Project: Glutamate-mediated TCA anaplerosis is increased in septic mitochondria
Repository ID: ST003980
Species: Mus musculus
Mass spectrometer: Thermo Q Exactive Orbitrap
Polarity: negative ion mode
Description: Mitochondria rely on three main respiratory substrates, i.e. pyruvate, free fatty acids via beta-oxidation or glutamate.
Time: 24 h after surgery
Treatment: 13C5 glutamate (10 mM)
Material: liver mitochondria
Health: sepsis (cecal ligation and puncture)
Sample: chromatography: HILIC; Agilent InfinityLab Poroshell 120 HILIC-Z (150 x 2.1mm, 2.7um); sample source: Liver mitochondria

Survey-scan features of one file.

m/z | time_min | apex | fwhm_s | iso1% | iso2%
145.087 | 26.68 | 5.8e6 | 5 | 8 | -
224.166 | 26.69 | 1.6e7 | 6 | 15 | 1
385.272 | 26.70 | 1.3e7 | 7 | 22 | 2
212.076 | 26.73 | 1.2e7 | 153 | - | -
210.151 | 26.77 | 7.3e6 | 47 | - | -
141.017 | 26.82 | 2.2e7 | 12 | - | -
159.103 | 26.82 | 9.0e6 | 9 | - | -
282.208 | 26.84 | 1.4e7 | 8 | 18 | 1
293.177 | 26.93 | 2.2e7 | 6 | 19 | 1
236.106 | 26.93 | 5.4e6 | 6 | 13 | -
141.017 | 26.98 | 2.1e7 | 11 | - | -
159.103 | 26.98 | 8.6e6 | 8 | - | -
156.103 | 27.06 | 5.3e6 | 13 | - | -
159.103 | 27.10 | 8.3e6 | 4 | - | -
141.017 | 27.13 | 2.0e7 | 39 | - | -
344.245 | 27.16 | 1.4e7 | 9 | 19 | 2
159.103 | 27.23 | 8.2e6 | 8 | - | -
159.103 | 27.46 | 8.0e6 | 18 | - | -
159.103 | 27.58 | 7.5e6 | 5 | - | -
87.045 | 27.65 | 5.6e6 | 10 | - | -
367.261 | 27.67 | 4.5e7 | 6 | 22 | 2
157.124 | 27.68 | 9.6e6 | 2 | - | -
159.103 | 27.70 | 6.6e6 | 5 | - | -
326.307 | 27.77 | 1.5e7 | 7 | 22 | 2
141.017 | 27.81 | 1.9e7 | 25 | - | -
159.103 | 27.81 | 7.8e6 | 7 | - | -
159.103 | 27.86 | 6.5e6 | 2 | - | -
159.103 | 27.93 | 7.5e6 | 4 | - | -
212.076 | 27.98 | 1.2e7 | 24 | - | -
230.177 | 28.08 | 1.3e7 | 6 | 13 | 1
312.180 | 28.08 | 9.7e6 | 6 | 15 | 1
159.103 | 28.08 | 8.0e6 | 13 | - | -
141.017 | 28.10 | 1.4e7 | 2 | - | -
395.245 | 28.13 | 2.9e7 | 6 | 24 | 3
212.076 | 28.14 | 1.3e7 | 10 | - | -
141.017 | 28.18 | 1.6e7 | 5 | - | -
141.017 | 28.23 | 1.6e7 | 8 | - | -
159.103 | 28.23 | 6.9e6 | 6 | - | -
255.234 | 28.29 | 5.6e6 | 6 | - | -
277.182 | 28.30 | 6.9e7 | 6 | 19 | 1
255.234 | 28.36 | 1.2e7 | 4 | - | -
159.103 | 28.36 | 6.8e6 | 5 | - | -
284.268 | 28.36 | 5.3e6 | 67 | - | -
212.076 | 28.39 | 1.3e7 | 6 | - | -
409.345 | 28.41 | 2.0e7 | 6 | 25 | 3
255.234 | 28.42 | 2.3e7 | 4 | - | -
282.208 | 28.42 | 5.4e6 | 6 | 16 | 2
141.017 | 28.45 | 1.5e7 | 2 | - | -
255.234 | 28.47 | 3.9e7 | 3 | - | -
141.017 | 28.47 | 1.6e7 | 10 | - | -
283.265 | 28.50 | 2.8e7 | 122 | 20 | -
141.017 | 28.52 | 1.4e7 | 4 | - | -
159.103 | 28.56 | 7.5e6 | 25 | - | -
409.345 | 28.61 | 1.1e7 | 8 | 26 | 3
255.234 | 28.64 | 1.3e8 | 7 | - | -
212.076 | 28.64 | 1.4e7 | 13 | - | -
141.017 | 28.67 | 1.2e7 | 4 | - | -
110.976 | 28.68 | 5.4e6 | 53 | - | -
255.234 | 28.71 | 1.7e8 | 5 | - | -
255.234 | 28.75 | 1.9e8 | 2 | - | -
212.076 | 28.76 | 1.5e7 | 9 | - | -
337.237 | 28.77 | 9.2e6 | 14 | - | -
171.139 | 28.78 | 8.9e6 | 5 | 10 | -
256.237 | 28.79 | 3.6e7 | 13 | - | -
141.017 | 28.84 | 1.1e7 | 4 | - | -
255.234 | 28.85 | 2.2e8 | 6 | 18 | 1
141.017 | 28.86 | 1.2e7 | 7 | - | -
337.237 | 28.87 | 9.7e6 | 11 | 19 | -
255.234 | 28.89 | 2.1e8 | 8 | - | -
141.017 | 28.96 | 1.2e7 | 3 | - | -
255.234 | 29.00 | 1.5e8 | 6 | - | -
221.155 | 29.07 | 1.9e7 | 8 | 16 | 1
141.017 | 29.11 | 1.1e7 | 3 | - | -
159.103 | 29.16 | 7.1e6 | 27 | - | -
141.017 | 29.17 | 1.2e7 | 4 | - | -
305.249 | 29.18 | 1.0e7 | 31 | 21 | -
141.017 | 29.24 | 1.3e7 | 13 | - | -
233.155 | 29.30 | 8.1e6 | 5 | 16 | 1
212.076 | 29.37 | 1.6e7 | 50 | - | -
265.149 | 29.38 | 2.8e8 | 5 | 13 | 4
297.154 | 29.39 | 6.5e6 | 7 | - | -
141.017 | 29.49 | 1.2e7 | 5 | - | -
159.103 | 29.49 | 5.6e6 | 8 | - | -
297.154 | 29.54 | 7.2e7 | 9 | 17 | 4
141.017 | 29.56 | 1.1e7 | 4 | - | -
415.330 | 29.57 | 6.4e6 | 6 | 22 | 2
159.103 | 29.63 | 5.9e6 | 14 | - | -
141.017 | 29.68 | 1.1e7 | 12 | - | -
255.234 | 29.73 | 1.5e7 | 3 | - | -
255.234 | 29.79 | 1.4e7 | 12 | - | -
311.169 | 29.79 | 5.9e6 | 5 | - | -
283.265 | 29.79 | 5.6e6 | 6 | - | -
212.076 | 29.83 | 1.5e7 | 14 | - | -
309.175 | 29.84 | 9.3e6 | 4 | 15 | 1
311.170 | 29.90 | 1.5e7 | 11 | 19 | -
141.017 | 29.91 | 1.0e7 | 9 | - | -
295.229 | 29.95 | 5.2e6 | 6 | 19 | 2
141.017 | 30.00 | 9.4e6 | 10 | - | -
255.234 | 30.02 | 1.1e7 | 6 | - | -
353.201 | 30.05 | 6.3e6 | 3 | 16 | 5
311.169 | 30.06 | 2.0e8 | 5 | 19 | 5
311.169 | 30.13 | 1.6e8 | 2 | - | -
212.076 | 30.13 | 2.1e7 | 10 | - | -
255.234 | 30.13 | 1.3e7 | 9 | - | -
283.265 | 30.13 | 5.6e6 | 75 | - | -
212.076 | 30.22 | 1.6e7 | 5 | - | -
415.308 | 30.25 | 1.6e7 | 13 | 25 | 3
281.249 | 30.25 | 6.7e6 | 8 | - | -
223.171 | 30.27 | 6.6e6 | 4 | 15 | -
212.076 | 30.28 | 1.6e7 | 4 | - | -
595.290 | 30.30 | 1.5e7 | 5 | 31 | 6
110.976 | 30.31 | 6.4e6 | 100 | 1 | -
619.290 | 30.33 | 7.8e7 | 6 | 32 | 7
250.146 | 30.36 | 2.2e7 | 6 | 15 | 1
141.017 | 30.37 | 6.0e6 | 5 | - | -
544.269 | 30.40 | 1.9e7 | 6 | 29 | 5
568.270 | 30.40 | 1.8e7 | 6 | 33 | 5
293.180 | 30.43 | 1.2e7 | 5 | 16 | 4
507.274 | 30.44 | 4.8e7 | 6 | 27 | 4
199.171 | 30.46 | 2.2e7 | 6 | 13 | 1
555.274 | 30.46 | 1.9e7 | 6 | 30 | 5
531.274 | 30.46 | 6.0e6 | 6 | 27 | 4
141.017 | 30.47 | 7.3e6 | 7 | - | -
282.253 | 30.48 | 7.5e6 | 4 | - | -
205.160 | 30.51 | 4.9e7 | 3 | - | -
432.223 | 30.51 | 6.4e6 | 5 | 24 | 5
325.185 | 30.53 | 1.8e8 | 7 | 20 | 4
212.076 | 30.53 | 2.1e7 | 73 | - | -
255.234 | 30.53 | 8.9e6 | 21 | - | -
206.164 | 30.54 | 9.1e6 | 8 | 6 | -
281.249 | 30.61 | 1.8e8 | 5 | 20 | -
281.249 | 30.67 | 2.3e8 | 6 | 20 | 2
621.306 | 30.68 | 7.2e6 | 5 | 31 | 7
295.229 | 30.71 | 1.1e7 | 3 | 21 | 1
141.017 | 30.84 | 7.3e6 | 2 | - | -
690.283 | 30.88 | 6.6e6 | 71 | - | -
225.187 | 30.95 | 5.3e6 | 3 | - | -
141.017 | 30.96 | 7.7e6 | 12 | - | -
255.234 | 30.97 | 7.2e6 | 10 | - | -
339.201 | 31.01 | 7.1e7 | 7 | 21 | 4
509.290 | 31.04 | 3.3e7 | 6 | 27 | 4
141.017 | 31.07 | 6.9e6 | 5 | - | -
271.229 | 31.07 | 6.8e6 | 6 | 18 | 1
405.288 | 31.08 | 5.3e6 | 6 | 22 | 3
141.017 | 31.12 | 7.0e6 | 3 | - | -
225.187 | 31.12 | 6.9e6 | 6 | 15 | -
255.234 | 31.26 | 5.8e6 | 4 | - | -
141.017 | 31.30 | 7.2e6 | 5 | - | -
255.234 | 31.36 | 6.7e6 | 9 | - | -
255.234 | 31.46 | 6.6e6 | 4 | - | -
275.202 | 31.47 | 5.4e6 | 6 | 19 | 2
297.244 | 31.49 | 8.1e6 | 7 | 18 | 2
391.290 | 31.49 | 6.1e6 | 177 | 20 | -
141.017 | 31.54 | 7.5e6 | 21 | - | -
255.234 | 31.54 | 6.5e6 | 4 | - | -
251.202 | 31.60 | 2.4e7 | 3 | 17 | -
427.392 | 31.71 | 1.4e7 | 6 | 28 | 4
141.017 | 31.75 | 7.0e6 | 5 | - | -
254.372 | 31.86 | 7.5e6 | 2 | - | -
413.376 | 31.86 | 6.5e6 | 6 | 26 | 3
253.366 | 31.90 | 1.1e7 | 3 | - | -
254.372 | 31.91 | 5.0e7 | 6 | 14 | 1
599.321 | 31.95 | 1.4e7 | 5 | 30 | 5
227.202 | 32.06 | 6.8e7 | 7 | 15 | 1
212.076 | 32.06 | 1.9e7 | 39 | - | -
414.303 | 32.10 | 5.5e6 | 7 | 30 | 5
307.265 | 32.12 | 6.3e6 | 9 | 21 | 2
255.234 | 32.12 | 6.2e6 | 45 | - | -
500.280 | 32.19 | 8.1e7 | 21 | 28 | 4
524.280 | 32.19 | 6.3e7 | 22 | 30 | 5
301.218 | 32.19 | 3.3e7 | 6 | 21 | 2
476.280 | 32.24 | 3.4e7 | 31 | - | -
299.202 | 32.24 | 7.3e6 | 6 | 20 | 3
277.218 | 32.27 | 7.0e7 | 5 | 18 | 1
477.283 | 32.27 | 8.5e6 | 31 | 14 | -
603.351 | 32.29 | 7.2e6 | 30 | - | -
626.347 | 32.30 | 2.3e7 | 29 | 36 | 7
602.347 | 32.32 | 2.2e7 | 29 | - | -
427.392 | 32.32 | 8.7e6 | 7 | 26 | 4
212.076 | 32.35 | 2.1e7 | 25 | - | -
578.348 | 32.41 | 8.7e7 | 37 | 31 | -
504.311 | 32.49 | 5.2e6 | 37 | 28 | -
253.218 | 32.51 | 4.3e7 | 2 | 18 | 3
253.218 | 32.56 | 1.4e8 | 10 | 17 | 1
255.234 | 32.72 | 5.6e6 | 18 | - | -
212.076 | 32.78 | 2.0e7 | 11 | - | -
255.234 | 32.78 | 6.4e6 | 3 | - | -
255.234 | 32.81 | 5.7e6 | 7 | - | -
327.234 | 32.91 | 3.8e8 | 8 | 24 | 3
655.474 | 32.91 | 2.5e7 | 6 | 47 | 11
241.218 | 33.02 | 1.7e7 | 8 | 16 | 1
255.234 | 33.05 | 5.6e6 | 37 | - | -
212.076 | 33.09 | 1.9e7 | 21 | - | -
461.292 | 33.13 | 1.2e7 | 7 | 29 | 4
705.510 | 33.15 | 5.4e6 | 5 | 50 | 14
607.474 | 33.16 | 9.0e6 | 5 | 44 | 9
303.234 | 33.17 | 3.4e8 | 9 | 22 | 2
437.292 | 33.20 | 6.9e6 | 7 | 27 | 4
657.510 | 33.21 | 2.5e7 | 6 | 45 | 10
413.292 | 33.22 | 8.5e7 | 6 | 27 | 3
633.511 | 33.30 | 2.7e7 | 8 | 41 | 9
279.234 | 33.31 | 8.6e8 | 7 | 20 | 2
361.237 | 33.31 | 7.9e6 | 13 | 22 | -
559.475 | 33.32 | 2.4e7 | 7 | 40 | 8
212.076 | 33.32 | 1.9e7 | 11 | - | -
141.017 | 33.41 | 7.5e6 | 53 | - | -
695.312 | 33.45 | 7.4e6 | 9 | 38 | 8
212.076 | 33.47 | 2.0e7 | 16 | 12 | -
267.234 | 33.60 | 6.9e6 | 3 | - | -
267.234 | 33.67 | 8.0e6 | 5 | 17 | -
255.234 | 33.67 | 5.5e6 | 19 | - | -
141.017 | 33.69 | 1.1e7 | 12 | - | -
212.076 | 33.72 | 1.9e7 | 5 | - | -
413.292 | 33.72 | 1.2e7 | 9 | 26 | 3
141.017 | 33.78 | 1.4e7 | 3 | - | -
212.076 | 33.82 | 1.9e7 | 5 | - | -
141.017 | 33.97 | 2.5e7 | 13 | - | -
212.076 | 33.97 | 1.7e7 | 5 | - | -
141.017 | 34.17 | 4.2e7 | 2 | - | -
212.076 | 34.28 | 1.2e7 | 16 | - | -
387.027 | 34.33 | 2.0e7 | 24 | 11 | -
305.024 | 34.33 | 1.6e7 | 28 | 9 | -
223.021 | 34.33 | 9.8e6 | 36 | 7 | 1
469.031 | 34.37 | 1.3e7 | 23 | 13 | 3
551.034 | 34.37 | 7.4e6 | 21 | 16 | 4
141.017 | 34.38 | 5.2e7 | 4 | - | -
141.017 | 34.40 | 5.3e7 | 3 | - | -
141.017 | 34.44 | 5.7e7 | 6 | 0 | -
141.017 | 34.55 | 4.2e7 | 5 | - | -
212.076 | 34.55 | 9.6e6 | 9 | - | -
141.017 | 34.60 | 3.5e7 | 3 | - | -
141.017 | 34.66 | 3.6e7 | 8 | - | -
141.017 | 34.76 | 3.0e7 | 4 | - | -
212.076 | 34.77 | 9.1e6 | 9 | - | -
141.017 | 34.82 | 2.3e7 | 8 | - | -
201.026 | 34.86 | 2.7e7 | 10 | 6 | 14
141.017 | 34.96 | 1.7e7 | 8 | - | -
217.004 | 34.96 | 1.1e7 | 26 | - | -
141.017 | 35.14 | 1.6e7 | 2 | - | -
141.017 | 35.17 | 1.3e7 | 4 | - | -
141.017 | 35.29 | 1.4e7 | 7 | - | -
141.017 | 35.35 | 1.1e7 | 2 | - | -
141.017 | 35.47 | 1.1e7 | 31 | - | -
141.017 | 36.00 | 8.4e6 | 15 | - | -
141.017 | 36.20 | 5.9e6 | 4 | - | -
141.017 | 36.30 | 7.0e6 | 7 | - | -
141.017 | 36.67 | 6.2e6 | 8 | - | -
141.017 | 36.85 | 5.7e6 | 8 | - | -
